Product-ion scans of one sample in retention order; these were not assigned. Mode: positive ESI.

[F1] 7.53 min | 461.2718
ProductMz = 460.2579; 461.2699
Int. = 348; 1000

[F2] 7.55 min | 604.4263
ProductMz = 74.1142
Int. = 1000

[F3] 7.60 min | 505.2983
ProductMz = 504.2836; 505.2937
Int. = 258; 1000

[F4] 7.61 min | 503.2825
ProductMz = 503.2786
Int. = 1000

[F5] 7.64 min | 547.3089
ProductMz = 547.3067
Int. = 1000

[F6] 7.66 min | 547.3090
ProductMz = 547.3055
Int. = 1000

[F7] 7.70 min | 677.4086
ProductMz = 63.9659; 119.0256; 133.0855; 151.9288; 171.1356; 227.1632; 227.7877; 281.2086; 312.7900; 371.1582; 467.9083; 528.2575; 549.2646; 552.2696; 613.1444; 617.7005; 677.4091
Int. = 13; 19; 25; 14; 13; 12; 14; 13; 12; 39; 13; 12; 97; 175; 11; 12; 1000

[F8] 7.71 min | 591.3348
ProductMz = 372.1477; 591.3301
Int. = 11; 1000

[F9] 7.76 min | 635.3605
ProductMz = 184.0721; 635.3625
Int. = 12; 1000

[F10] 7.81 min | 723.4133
ProductMz = 723.4106
Int. = 1000

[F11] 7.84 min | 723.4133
ProductMz = 723.4246
Int. = 1000

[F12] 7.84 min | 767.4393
ProductMz = 767.4370
Int. = 1000

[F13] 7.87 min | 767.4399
ProductMz = 551.2941; 767.4442
Int. = 6; 1000

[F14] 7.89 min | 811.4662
ProductMz = 91.9396; 521.2310; 811.4709
Int. = 7; 9; 1000

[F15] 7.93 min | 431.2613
ProductMz = 430.2116; 431.2131; 431.2599
Int. = 219; 78; 1000

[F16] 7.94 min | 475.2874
ProductMz = 133.0854; 475.2870
Int. = 6; 1000

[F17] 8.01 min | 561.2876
ProductMz = 359.1658; 561.2829
Int. = 6; 1000

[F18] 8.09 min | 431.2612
ProductMz = 287.1458; 431.2595
Int. = 31; 1000

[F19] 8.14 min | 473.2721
ProductMz = 473.2708
Int. = 1000

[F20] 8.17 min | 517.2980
ProductMz = 517.2960
Int. = 1000

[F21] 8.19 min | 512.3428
ProductMz = 243.1601; 257.1740; 283.8439; 287.1839
Int. = 61; 1000; 34; 38

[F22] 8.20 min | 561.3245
ProductMz = 561.3230
Int. = 1000

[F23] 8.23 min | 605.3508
ProductMz = 605.3486
Int. = 1000

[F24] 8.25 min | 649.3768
ProductMz = 649.3745
Int. = 1000

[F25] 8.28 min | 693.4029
ProductMz = 693.4008; 693.5493
Int. = 1000; 29

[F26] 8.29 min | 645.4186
ProductMz = 644.4045; 645.4160; 645.5502
Int. = 45; 1000; 30

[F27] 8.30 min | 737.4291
ProductMz = 507.2804; 735.4738; 737.4264
Int. = 5; 18; 1000

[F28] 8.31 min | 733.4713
ProductMz = 733.4682
Int. = 1000

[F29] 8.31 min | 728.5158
ProductMz = 139.0414; 160.8350; 307.7965; 323.2563
Int. = 72; 74; 71; 1000

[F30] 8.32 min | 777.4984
ProductMz = 463.2472; 777.4941
Int. = 6; 1000

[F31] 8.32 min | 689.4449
ProductMz = 689.4423
Int. = 1000

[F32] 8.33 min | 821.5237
ProductMz = 821.5197; 821.7125
Int. = 1000; 35

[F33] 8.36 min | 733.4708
ProductMz = 733.4681; 733.6304
Int. = 1000; 28

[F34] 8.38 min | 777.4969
ProductMz = 777.4941
Int. = 1000

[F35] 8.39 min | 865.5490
ProductMz = 200.1287; 865.5465
Int. = 11; 1000

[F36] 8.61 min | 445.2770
ProductMz = 236.1487; 301.1616; 445.2760
Int. = 12; 10; 1000

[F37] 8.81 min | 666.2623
ProductMz = 86.0958; 104.1064; 184.0727; 323.2571; 520.3381
Int. = 37; 358; 1000; 38; 63

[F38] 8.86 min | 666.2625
ProductMz = 86.0960; 104.1063; 184.0725; 323.2567; 520.3360; 538.3455
Int. = 36; 380; 1000; 37; 50; 40

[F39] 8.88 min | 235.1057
ProductMz = 111.0532; 151.0386; 152.0418; 235.1055
Int. = 212; 537; 31; 1000

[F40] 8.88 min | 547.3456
ProductMz = 89.0593; 104.1065; 132.1011; 133.0852; 403.2289; 547.3457
Int. = 13; 16; 8; 10; 11; 1000

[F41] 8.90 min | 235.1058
ProductMz = 111.0532; 151.0387; 152.0420; 235.1057
Int. = 174; 455; 15; 1000

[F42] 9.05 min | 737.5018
ProductMz = 737.5001
Int. = 1000

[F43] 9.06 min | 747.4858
ProductMz = 747.4836; 747.5979; 747.6490
Int. = 1000; 37; 29

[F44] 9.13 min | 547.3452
ProductMz = 89.0592; 133.0852; 375.1961; 547.3429
Int. = 13; 12; 7; 1000

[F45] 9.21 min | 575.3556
ProductMz = 75.9999; 85.1017; 89.0601; 90.1211; 124.9994; 168.8447; 169.0262; 173.0653; 189.9337; 203.9010; 213.0507; 225.2490; 265.9282; 299.7206; 403.0247; 436.6720; 456.8289
Int. = 187; 224; 345; 191; 1000; 197; 682; 188; 207; 207; 204; 220; 216; 198; 211; 224; 203

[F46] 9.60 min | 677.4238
ProductMz = 63.9818; 121.1088; 173.9279; 282.2253; 387.9594; 458.4706; 570.0294; 592.8884; 661.4036; 677.4294
Int. = 57; 58; 66; 64; 65; 68; 73; 69; 75; 1000

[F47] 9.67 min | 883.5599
ProductMz = 883.5565; 883.7033; 883.7695
Int. = 1000; 32; 27

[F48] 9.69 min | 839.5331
ProductMz = 839.5305; 839.6649; 839.7300
Int. = 1000; 43; 36

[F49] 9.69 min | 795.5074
ProductMz = 795.5042
Int. = 1000

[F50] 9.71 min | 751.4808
ProductMz = 751.4784
Int. = 1000

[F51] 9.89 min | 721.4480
ProductMz = 124.9996; 169.0253; 397.7211; 468.5415; 478.4489; 521.2943; 522.2904; 544.5729; 601.3841; 714.3495
Int. = 464; 511; 291; 303; 314; 1000; 477; 278; 426; 287

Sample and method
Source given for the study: environmental samples
MS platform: LTQ Orbitrap Elite
Sample: latitude and longitude as deposited: 32.63 N, 117.14 W; method: LC-MS/MS positive mode, LTQ Orbitrap Elite; setting: surf zone; material: seawater or river water; extract: PPL solid-phase extraction
Dataset: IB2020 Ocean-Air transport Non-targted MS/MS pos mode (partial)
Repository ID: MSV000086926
